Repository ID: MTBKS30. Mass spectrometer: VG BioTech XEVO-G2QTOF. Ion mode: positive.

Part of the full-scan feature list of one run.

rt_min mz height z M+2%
0.24 97.967 9.2e1 - -
0.39 97.967 6.6e1 - -
1.02 84.044 6.8e1 - -
1.33 68.996 1.3e2 - -
1.36 111.008 5.9e1 - -
1.38 68.999 3.7e1 - -
1.76 123.044 2.2e2 - -
2.27 93.071 6.8e1 - -
2.28 103.052 2.1e2 - -
2.28 120.080 1.1e3 1 -
2.28 93.067 3.7e1 - -
2.30 91.055 4.6e1 - -
2.42 90.057 4.6e1 - -
2.69 163.038 7.6e2 - -
2.72 157.052 6.0e1 - -
2.85 447.107 3.4e2 - -
2.89 145.028 2.6e2 - -
2.89 265.156 4.4e2 - -
2.97 709.221 4.1e1 - -
3.04 146.029 8.8e1 - -
3.05 107.048 7.5e1 - -
3.08 135.043 5.7e2 1 -
3.08 117.033 5.5e2 - -
3.08 356.101 1.1e2 - -
3.08 111.047 3.9e1 - -
3.09 163.038 1.1e4 1 2
3.09 145.027 1.2e3 1 -
3.09 89.039 1.5e2 - -
3.15 117.030 6.2e1 - -
3.38 145.030 3.0e2 - -
3.38 146.028 5.2e1 - -
3.40 163.038 1.7e3 1 -
3.65 803.199 1.2e2 - -
3.65 933.248 1.2e3 1 -
3.78 91.054 9.8e1 - -
4.07 303.049 2.7e3 - -
4.11 153.020 1.9e2 - -
4.21 834.289 8.0e2 - -
4.21 834.276 1.1e3 - -
4.21 836.279 1.2e2 1 -
4.21 541.166 8.5e1 - -
4.21 706.240 4.7e1 - -
4.36 287.055 2.8e2 - -
4.46 145.066 4.6e1 - -
4.47 835.273 4.4e2 - -
4.49 834.274 8.1e2 - -
4.77 525.159 9.0e1 - -
4.78 818.280 1.6e3 - -
4.88 122.025 5.7e1 - -
4.88 777.255 1.4e3 - -
4.88 780.281 5.5e1 - -
4.89 779.262 2.0e2 - -
4.89 779.224 5.2e1 - -
4.90 780.249 8.8e1 - -
5.00 491.181 1.1e2 - -
5.01 510.184 1.9e2 - -
5.01 467.181 4.3e1 - -
5.02 527.190 5.9e2 1 -
5.02 481.187 9.2e1 - -
5.05 509.182 7.6e2 - -
5.05 528.207 1.7e2 - -
5.07 491.162 4.4e1 - -
5.13 239.146 3.8e1 - -
5.17 564.205 4.4e2 - -
5.26 494.195 2.1e2 - -
5.28 493.184 4.4e2 1 -
5.31 511.199 4.0e2 - -
5.32 511.189 3.0e2 - -
5.37 145.099 1.1e2 - -
5.39 527.191 2.3e3 1 -
5.39 509.183 6.3e2 - -
5.39 491.165 1.0e2 - -
5.39 171.079 8.6e1 - -
5.41 499.193 1.1e2 - -
5.44 626.139 9.3e1 - -
5.46 627.148 9.1e1 - -
5.46 481.196 5.3e1 - -
5.49 491.177 6.5e1 - -
5.50 431.174 4.4e1 - -
5.52 527.202 1.7e2 - -
5.52 499.196 1.0e2 - -
5.54 465.154 3.8e1 - -
5.58 510.167 2.5e1 - -
5.64 527.177 8.5e1 - -
5.68 464.172 6.3e1 - -
5.70 527.190 4.7e2 - -
5.71 493.185 7.4e1 - -
5.79 485.221 8.6e1 - -
5.81 483.202 1.7e3 1 4
5.84 465.177 9.3e1 - -
5.84 465.203 6.3e1 - -
5.90 157.101 4.2e1 - -
5.98 563.200 1.6e2 - -
6.60 493.184 6.4e2 - -
6.60 449.199 1.2e2 - -
6.60 143.086 8.9e1 - -
6.61 494.186 3.5e2 - -
6.62 145.066 1.4e2 - -
6.63 187.076 1.7e2 - -
6.63 431.188 1.1e2 - -
6.84 421.245 6.2e1 - -
7.70 512.191 2.3e2 - -
7.70 1022.346 3.8e1 - -
7.71 511.198 1.0e3 - -
7.71 493.185 2.9e2 1 -
7.72 1021.393 5.7e2 1 -
11.26 108.904 5.4e1 - -
11.27 147.930 2.4e2 - -
11.63 147.930 2.0e2 - -
11.66 106.905 5.8e1 - -
11.75 149.931 1.8e2 - -
11.99 149.930 1.9e2 - -
12.00 108.905 1.0e2 - -
12.02 147.930 1.7e2 - -
12.02 106.906 5.7e1 - -
12.29 149.922 3.7e1 - -
12.31 147.929 1.8e2 - -
12.32 149.937 8.3e1 - -
12.39 149.929 7.0e1 - -
12.46 108.905 7.6e1 - -
12.47 106.906 8.1e1 - -
12.53 149.931 3.0e2 - -
12.55 147.933 1.6e2 - -
12.85 141.984 3.7e1 - -
13.26 97.967 6.1e1 - -
13.31 97.969 1.2e2 - -
13.31 117.935 5.4e1 - -
13.34 141.959 5.4e1 - -
13.49 97.970 1.5e2 - -
13.52 141.961 7.8e1 - -
13.53 141.957 9.2e1 - -
13.58 97.967 1.1e2 - -
13.64 141.961 1.8e2 - -
13.67 141.958 1.2e2 - -
13.68 97.967 1.0e2 - -
13.71 97.969 1.2e2 - -
13.71 100.933 2.5e1 - -
13.80 141.951 5.9e1 - -
13.86 97.967 1.4e2 - -
13.89 97.971 8.1e1 - -
13.96 141.956 9.8e1 - -
14.11 97.967 2.3e2 - -
14.23 141.958 9.8e1 - -
14.45 97.964 6.3e1 - -
14.54 97.970 7.6e1 - -
14.56 141.957 1.0e2 - -
14.65 97.967 8.6e1 - -
14.86 97.969 1.3e2 - -
